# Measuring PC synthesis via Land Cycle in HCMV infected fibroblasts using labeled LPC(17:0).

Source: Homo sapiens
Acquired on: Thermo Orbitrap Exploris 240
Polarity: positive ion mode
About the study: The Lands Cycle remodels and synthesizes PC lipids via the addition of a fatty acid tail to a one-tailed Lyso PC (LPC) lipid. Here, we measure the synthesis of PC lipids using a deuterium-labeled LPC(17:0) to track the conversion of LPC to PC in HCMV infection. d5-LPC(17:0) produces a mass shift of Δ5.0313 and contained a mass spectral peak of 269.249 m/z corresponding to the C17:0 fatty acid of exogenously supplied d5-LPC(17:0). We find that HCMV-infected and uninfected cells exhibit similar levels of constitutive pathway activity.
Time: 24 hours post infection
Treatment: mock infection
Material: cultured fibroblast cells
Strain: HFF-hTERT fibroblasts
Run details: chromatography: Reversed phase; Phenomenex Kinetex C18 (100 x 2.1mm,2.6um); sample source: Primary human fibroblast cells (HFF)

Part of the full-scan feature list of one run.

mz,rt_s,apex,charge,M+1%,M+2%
802.743,755,6.3e4,-,-,-
681.483,755,5.2e4,-,-,-
426.343,755,4.8e4,-,-,-
790.743,756,2.4e5,1,52,-
258.270,756,1.0e5,-,-,-
973.724,756,8.5e4,-,-,-
1050.941,756,7.9e4,-,-,-
911.824,756,7.5e4,-,-,-
574.316,756,6.8e4,-,-,-
579.271,756,5.4e4,-,-,-
953.925,757,1.8e5,1,80,-
591.534,757,1.2e5,-,-,-
405.210,757,8.3e4,-,-,-
980.899,757,7.1e4,-,-,-
579.402,757,6.1e4,-,-,-
607.433,757,6.0e4,-,-,-
420.345,757,5.3e4,-,-,-
1259.961,757,5.2e4,1,124,-
626.233,757,4.8e4,-,-,-
484.275,757,4.6e4,-,-,-
888.802,758,3.9e5,1,51,-
822.790,758,2.5e5,1,42,-
279.159,758,1.9e5,-,-,-
951.758,758,1.6e5,1,61,-
968.749,758,1.0e5,1,81,-
896.804,758,9.8e4,1,74,-
926.897,758,7.6e4,-,-,-
295.190,758,6.4e4,-,-,-
910.821,758,6.1e4,-,-,-
1274.049,758,5.9e4,-,-,-
934.841,758,5.9e4,-,-,-
860.805,758,5.4e4,-,-,-
412.189,758,4.8e4,-,-,-
921.787,758,2.2e5,1,75,27
966.847,758,2.1e5,1,79,-
906.883,758,1.4e5,1,58,-
941.730,758,1.1e5,-,-,-
605.550,758,7.0e4,-,-,-
1005.957,758,6.9e4,-,-,-
631.482,758,5.9e4,-,-,-
